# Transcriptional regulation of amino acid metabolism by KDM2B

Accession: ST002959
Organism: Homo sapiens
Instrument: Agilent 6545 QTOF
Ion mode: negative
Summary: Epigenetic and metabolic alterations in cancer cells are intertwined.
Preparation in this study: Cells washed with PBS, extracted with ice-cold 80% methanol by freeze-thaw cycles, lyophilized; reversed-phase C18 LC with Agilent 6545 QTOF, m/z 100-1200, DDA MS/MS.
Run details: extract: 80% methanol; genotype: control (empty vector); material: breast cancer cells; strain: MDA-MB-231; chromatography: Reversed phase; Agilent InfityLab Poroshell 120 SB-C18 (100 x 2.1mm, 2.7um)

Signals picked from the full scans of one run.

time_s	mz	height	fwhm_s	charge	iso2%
188	202.1078	1.2e5	5	-	-
188	222.0433	1.1e5	5	-	-
188	479.0910	4.2e4	5	1	-
188	251.1034	1.2e5	4	-	-
188	174.0445	6.7e4	5	-	-
189	158.0133	1.0e5	56	-	-
189	309.1123	5.3e4	5	1	-
190	180.8987	7.7e4	74	-	-
190	418.0925	6.1e4	4	1	-
190	209.8332	4.3e4	42	-	-
191	205.8391	1.2e5	42	-	-
191	378.0981	6.1e4	4	1	-
191	215.8678	5.6e4	44	-	-
193	142.0497	2.7e5	4	-	-
193	467.0912	4.9e4	4	1	-
193	396.0543	8.2e4	4	1	-
193	174.0080	7.4e4	11	-	-
194	328.0457	1.8e5	4	1	-
195	308.1249	2.5e5	3	1	2
195	130.0497	1.4e5	8	-	-
196	187.1080	3.0e5	4	1	-
196	477.1664	1.7e5	4	1	-
196	306.0764	9.1e4	8	1	-
196	519.0836	5.5e4	3	1	-
196	225.8970	6.1e4	58	-	-
197	664.1193	2.1e5	5	1	5
198	308.0451	1.3e5	4	-	-
198	507.1396	4.2e4	5	1	-
199	220.0823	7.7e4	5	-	-
200	216.0869	3.0e5	4	1	-
201	251.1034	1.5e5	4	-	-
201	291.8764	3.8e4	4	-	-
202	180.0656	6.9e4	5	-	-
202	113.9875	6.1e4	31	-	-
202	593.1347	5.1e4	4	1	-
203	202.1078	3.5e5	5	1	-
203	554.1241	6.9e4	4	1	8
204	231.0442	3.0e5	4	1	4
204	295.0932	2.2e5	4	1	2
204	215.1394	1.4e5	4	-	-
204	185.0557	5.8e4	4	-	-
205	220.0280	6.4e4	4	-	-
206	309.1092	2.3e5	4	1	-
206	316.1513	7.8e4	4	1	-
206	567.9149	1.7e5	149	-	-
206	477.1664	1.5e5	4	1	-
206	576.9101	5.1e4	74	-	-
207	348.0876	3.6e5	4	1	-
208	183.0267	7.2e4	6	-	-
208	325.1071	5.3e4	3	-	-
209	283.0760	3.9e4	4	-	-
210	178.0235	3.9e4	86	-	-
211	233.0965	4.0e4	4	-	-
211	249.0549	2.0e5	4	1	-
211	604.9053	9.3e4	73	-	-
211	365.1359	4.9e4	4	1	-
211	405.1089	4.6e4	3	-	-
212	292.1306	1.6e5	4	1	-
212	507.1395	1.0e5	4	1	-
212	625.1601	7.2e4	4	1	11
212	571.1313	4.0e4	4	1	-
212	136.9084	3.7e4	74	-	-
213	153.0310	4.3e4	6	-	-
214	160.8407	1.1e5	61	-	-
215	190.9278	3.4e5	74	-	-
215	392.1130	2.2e5	4	1	5
215	198.9354	1.5e5	74	-	-
216	265.1195	1.3e5	4	1	-
216	230.5296	9.9e4	4	-	-
216	399.1999	5.3e4	4	1	-
217	283.0686	9.2e4	4	-	-
217	306.0586	5.5e4	3	-	-
217	330.1309	7.8e4	4	1	-
218	279.0983	3.2e5	4	1	-
218	193.0155	7.1e4	32	-	-
218	497.1031	7.2e4	4	1	11
218	177.8438	5.5e4	41	-	-
218	520.1002	4.5e4	7	2	-
220	231.0442	3.3e5	5	1	-
220	185.0561	1.7e5	5	1	-
220	258.1459	1.7e5	4	1	-
220	197.0557	9.7e4	5	1	-
220	277.0860	1.1e5	4	1	-
221	287.0341	1.3e5	4	-	-
221	114.0546	7.7e4	3	-	-
221	352.8749	6.1e4	4	1	101
221	316.8980	5.4e4	4	-	-
221	438.1518	4.2e4	3	1	-
221	318.8950	3.9e4	4	-	-
221	190.0170	1.9e5	4	-	-
221	417.1091	1.0e5	4	1	-
221	229.8817	6.3e4	40	-	-
221	112.0390	4.7e4	6	-	-
222	162.8380	1.0e5	62	-	-
223	202.1078	3.4e5	5	-	-
223	140.9926	4.3e4	43	-	-
223	196.0345	3.6e4	48	-	-
224	207.9306	1.5e5	57	-	-
224	165.0202	1.5e5	49	-	-
224	221.8510	1.1e5	40	1	98
224	179.8408	5.3e4	40	-	-
224	164.0236	3.7e4	29	-	-
224	235.9257	3.0e5	58	-	-
224	146.9373	1.5e5	30	-	-
225	358.1262	1.4e5	4	1	-
225	376.1185	8.9e4	4	1	-
226	233.0964	1.1e5	4	-	-
226	99.0073	7.7e4	165	-	-
227	481.1078	5.3e4	5	1	-
227	369.1781	4.5e4	4	-	-
228	117.0542	2.9e5	4	-	-
228	174.0081	7.1e4	96	-	-
228	231.0868	3.9e4	20	-	-
228	149.0058	3.6e4	15	-	-
229	161.0253	1.9e5	101	-	-
229	190.9973	1.5e5	2	-	-
229	146.0255	1.0e5	111	-	-
229	734.1233	9.2e4	5	1	-
229	200.0477	6.6e4	4	-	-
229	93.0064	6.5e4	244	-	-
229	259.0484	5.4e4	30	-	-
229	209.0278	5.4e4	5	-	-
229	219.0270	3.5e5	4	1	12
229	217.0344	2.1e5	5	-	-
229	310.0019	2.0e5	7	1	16
229	294.0298	1.7e5	5	1	-
229	262.0379	1.7e5	5	-	-
229	429.0758	1.6e5	4	1	32
229	214.0713	1.6e5	3	-	-
229	210.0765	1.4e5	4	1	-
229	144.0338	1.4e5	71	-	-
229	180.0657	1.4e5	3	-	-
229	329.1503	1.3e5	3	1	-
229	289.0582	1.3e5	176	-	-
229	100.0073	1.2e5	180	-	-
229	263.0343	1.2e5	5	1	20
229	261.0420	1.0e5	7	-	-
229	474.0722	1.0e5	4	1	5
229	203.0338	9.7e4	8	-	-
229	723.9786	9.0e4	5	1	10
229	351.1327	7.3e4	3	1	-
229	202.0375	7.1e4	7	-	-
229	189.0183	6.8e4	4	-	-
229	318.0098	6.7e4	6	-	-
229	271.0477	6.6e4	143	-	-
229	234.0255	6.6e4	8	-	-
229	593.1483	6.2e4	3	1	-
229	188.0214	6.0e4	6	-	-
229	413.1039	5.3e4	4	1	-
229	196.0606	5.3e4	2	-	-
229	216.0380	5.2e4	4	-	-
229	212.0923	4.9e4	4	-	-
229	160.0289	4.7e4	77	-	-
229	248.0328	4.6e4	4	-	-
229	235.0219	4.6e4	6	-	-
229	241.0104	4.4e4	43	-	-
229	419.0471	4.2e4	4	1	57
229	187.0602	3.9e4	38	-	-
229	166.0135	3.9e4	225	-	-
229	712.2202	3.7e4	3	1	-
230	291.1024	7.9e4	3	-	-
230	222.0300	6.7e4	4	-	-
230	308.9946	6.3e4	7	-	-
230	299.9729	5.7e4	7	1	35
231	355.0000	7.2e4	7	1	-
231	509.1386	4.8e4	4	1	-
231	244.1299	1.2e5	4	-	-
231	328.1148	4.5e4	5	-	-
231	176.0241	2.0e5	11	-	-
232	665.1555	5.6e4	5	1	14
232	306.0763	4.6e4	6	-	-
235	235.0721	2.7e5	4	1	-
235	265.0826	3.3e5	4	1	-
235	201.1235	4.3e4	3	-	-
236	604.9053	8.2e4	40	1	-
236	211.8734	4.1e4	40	-	-
237	509.1388	4.3e4	4	-	-
237	213.8885	3.8e4	35	-	-
238	267.8560	3.8e4	36	-	-
239	247.1119	1.7e5	4	-	-
239	205.8391	1.1e5	36	-	-
239	207.9306	1.5e5	215	-	-
241	223.8484	1.2e5	35	1	-
241	229.8818	7.6e4	36	-	-
241	225.8970	5.9e4	38	-	-
241	222.8519	3.6e4	14	-	-
242	215.8678	4.9e4	37	-	-
242	277.0597	4.7e4	4	-	-
243	287.0883	2.0e5	4	-	-
243	241.0824	6.4e4	2	1	-
243	331.1776	3.8e4	4	1	-
243	264.0550	1.1e5	4	-	-
243	253.0962	4.3e4	4	-	-
244	470.2258	4.5e4	4	1	-
244	334.0778	4.2e4	4	-	-
244	587.2695	3.7e4	4	1	-
245	330.1670	4.8e4	4	-	-
246	179.0341	2.3e5	9	1	-
246	176.0242	1.9e5	40	-	-
246	280.1072	6.8e4	3	-	-
246	293.1147	2.5e5	4	1	-
246	306.0764	1.2e5	5	-	-
246	216.9807	9.2e4	3	-	-
246	231.1343	5.1e4	3	-	-
246	406.0927	3.8e4	7	-	-
246	394.1254	3.7e4	3	1	-
247	327.1277	1.3e5	8	1	-
247	236.0922	6.7e4	8	-	-
248	143.0701	1.9e5	5	-	-
248	187.0601	6.0e4	12	-	-
248	173.0447	3.1e5	7	-	-
249	279.1348	3.4e5	4	1	-
249	317.0986	1.7e5	4	1	-
249	259.1302	1.5e5	4	-	-
249	362.1011	8.7e4	8	-	-
249	206.0487	3.5e5	4	-	-
250	276.1455	3.6e5	4	1	-
250	188.0920	9.1e4	4	-	-
250	266.1163	4.8e4	4	-	-
250	232.1549	4.4e4	4	-	-
250	230.0125	9.0e4	4	-	-
251	103.0386	7.2e4	4	-	-
251	441.1622	4.2e4	4	1	-
251	191.0362	3.8e4	3	-	-
251	392.1136	3.6e4	5	1	-
252	180.0325	2.4e5	5	-	-
252	231.0442	2.2e5	4	1	-
252	437.1683	1.2e5	4	1	-
252	309.1094	1.1e5	4	1	-
252	185.0561	1.1e5	4	-	-
252	197.0558	5.8e4	4	-	-
252	209.0033	5.2e4	27	-	-
252	294.0848	3.9e4	4	-	-
253	258.1459	3.6e5	4	1	-
254	334.0779	4.7e4	5	-	-
254	245.1142	3.3e5	5	1	-
254	225.0877	1.4e5	4	1	-
255	447.2101	6.8e4	4	1	-
255	259.0483	5.2e4	15	-	-
256	489.1296	1.6e5	4	1	-
256	312.0948	4.6e4	8	-	-
257	413.1141	6.7e4	4	1	-
257	158.0810	6.6e4	2	-	-
258	249.0624	9.2e4	3	1	-
258	355.0968	5.2e4	4	1	-
258	237.1009	9.9e4	4	-	-
259	269.1121	4.4e4	4	-	-
259	523.1683	4.3e4	4	1	-
259	343.0969	1.1e5	4	1	5
259	144.0338	1.0e5	48	-	-
260	236.0922	1.8e5	4	-	-
260	102.9553	7.8e4	10	-	-
260	702.3678	4.2e4	4	1	-
260	231.0867	3.8e4	5	-	-
262	481.1079	1.4e5	4	1	8
262	221.0929	1.1e5	4	-	-
262	352.0644	6.5e4	4	1	11
263	179.8408	6.0e4	36	-	-
264	236.0594	1.1e5	3	-	-
264	228.8851	4.2e4	23	-	-
264	258.1459	4.0e4	4	-	-
264	136.9084	3.6e4	39	-	-
265	432.1083	2.9e5	4	1	3
265	202.0711	6.9e4	4	-	-
265	511.1168	4.7e4	3	1	-
265	235.0221	3.7e4	6	-	-
265	221.8510	1.2e5	35	-	-
265	267.1115	4.9e4	4	1	38
266	177.8438	6.0e4	37	-	-
266	318.1093	4.1e4	4	1	-
267	193.0156	8.4e4	143	-	-
267	158.0135	4.9e4	40	-	-
269	491.1830	2.0e5	4	1	-
269	306.0764	7.1e4	8	-	-
271	302.1056	2.9e5	4	1	12
271	478.2409	2.4e5	3	1	-
271	318.0282	1.3e5	4	-	-
271	206.0452	1.2e5	4	-	-
271	288.1069	8.6e4	4	-	-
271	490.1255	8.3e4	4	-	-
271	294.1196	7.2e4	4	-	-
271	320.1153	6.2e4	4	-	-
271	226.0884	5.9e4	4	-	-
271	231.0869	4.9e4	5	-	-
271	314.1352	4.8e4	4	-	-
272	342.9680	3.2e5	4	1	68
272	445.1993	3.0e5	3	1	23
272	459.1957	2.8e5	4	1	-
272	264.1090	2.3e5	4	1	-
272	382.9385	2.2e5	5	1	11
272	276.0618	1.9e5	5	1	34
272	88.0389	1.8e5	4	-	-
272	243.1028	1.5e5	4	-	-
272	404.9406	1.4e5	5	1	98
272	317.0198	1.3e5	5	-	-
272	201.8015	1.2e5	55	-	-
272	471.1966	9.9e4	3	-	-
272	306.9916	9.2e4	4	-	-
272	193.8146	7.6e4	45	-	-
272	444.2029	7.2e4	4	-	-
272	280.0761	6.9e4	4	-	-
272	301.1086	6.9e4	4	-	-
272	376.9501	6.3e4	4	-	-
272	308.0990	5.7e4	5	-	-
272	470.1993	4.3e4	4	-	-
272	358.0926	4.1e4	3	-	-
272	322.0951	4.1e4	4	-	-
272	364.0338	4.0e4	5	-	-
272	408.9348	3.8e4	6	-	-
272	526.1027	3.8e4	4	-	-
272	464.2251	1.5e5	3	1	-
272	344.1468	1.2e5	4	1	-
272	348.0615	1.2e5	5	1	-
272	331.1173	7.3e4	4	-	-
272	241.0103	6.4e4	55	-	-
272	290.1052	5.4e4	4	-	-
272	164.0237	5.1e4	107	-	-
272	324.1279	4.1e4	4	-	-
272	272.0229	3.9e4	4	-	-
272	403.9449	3.7e4	5	-	-
272	225.0613	3.7e4	102	-	-
273	372.1409	5.8e4	6	1	-
273	652.2118	4.9e4	3	1	-
273	357.1145	3.9e4	4	-	-
273	227.1032	1.3e5	4	1	-
273	133.0301	1.1e5	259	-	-
273	130.0859	4.7e4	4	-	-
274	221.9459	6.9e4	6	-	-
275	360.0868	1.3e5	4	1	-
275	271.0477	4.8e4	24	-	-
277	117.0179	1.2e5	63	-	-
277	205.8391	8.2e4	25	-	-
277	186.0763	4.1e4	10	-	-
277	194.0346	2.3e5	222	-	-
277	279.0839	4.9e4	3	-	-
279	380.1831	1.1e5	4	1	-
279	103.0386	7.7e4	6	-	-
279	220.0975	3.6e4	2	-	-
279	491.1829	3.1e5	4	1	-
280	185.0559	1.4e5	7	-	-
280	197.0558	8.0e4	6	1	-
280	267.0210	3.9e4	5	-	-
281	161.0446	1.8e5	5	-	-
281	357.0887	1.0e5	4	1	-
282	221.8511	1.2e5	22	-	-
282	303.0652	7.6e4	4	-	-
282	229.1555	7.4e4	4	1	-
282	116.0339	9.7e4	87	-	-
282	359.0924	4.1e4	5	1	-
282	215.8678	3.8e4	26	-	-
283	233.0964	1.8e5	4	-	-
284	481.1080	7.7e4	4	1	14
286	204.0167	1.4e5	16	-	-
286	177.8438	6.3e4	25	-	-
286	170.8321	4.8e4	63	-	-
286	206.0481	3.6e4	4	-	-
287	176.0374	3.3e5	5	-	-
287	160.8408	1.6e5	28	-	-
287	223.8484	1.3e5	25	-	-
287	229.8818	8.1e4	25	-	-
287	102.9553	7.7e4	16	-	-
287	432.1083	5.3e4	7	1	-
287	228.8851	4.4e4	25	-	-
289	149.0267	1.3e5	4	-	-
289	204.0871	2.9e5	3	-	-
290	161.0253	9.9e4	39	-	-
290	225.8970	5.9e4	28	-	-
290	259.0484	5.2e4	25	-	-
291	822.4024	3.8e4	4	1	15
292	305.0808	1.7e5	4	-	-
292	258.1459	1.3e5	4	-	-
293	309.1126	5.3e4	4	1	-
293	204.0167	1.5e5	7	-	-
293	295.0965	9.4e4	4	1	-
293	249.0205	4.8e4	26	-	-
295	162.8380	1.5e5	27	-	-
295	176.0244	1.5e5	38	-	-
295	382.1010	1.2e5	4	1	-
295	502.2523	8.0e4	4	1	-
295	232.0644	4.9e4	5	-	-
296	235.9259	3.3e5	332	-	-
296	179.8408	6.4e4	25	-	-
296	209.0033	6.1e4	39	-	-
296	231.0867	6.1e4	10	-	-
296	203.0338	5.6e4	24	-	-
296	390.1338	3.7e4	4	-	-
297	491.1829	4.3e4	4	1	-
297	248.0245	4.3e4	26	-	-
297	135.0094	5.5e4	93	-	-
298	143.0701	1.5e5	6	-	-
298	187.0602	1.4e5	6	-	-
299	230.0691	6.5e4	5	-	-
299	434.2140	4.0e4	4	1	-
301	292.1300	3.4e5	4	1	-
301	365.1359	1.3e5	5	1	-
301	144.0654	1.2e5	3	-	-
301	333.0403	1.2e5	5	1	-
301	394.0102	8.4e4	5	1	-
301	189.0178	6.5e4	122	-	-
301	264.0367	3.8e4	7	-	-
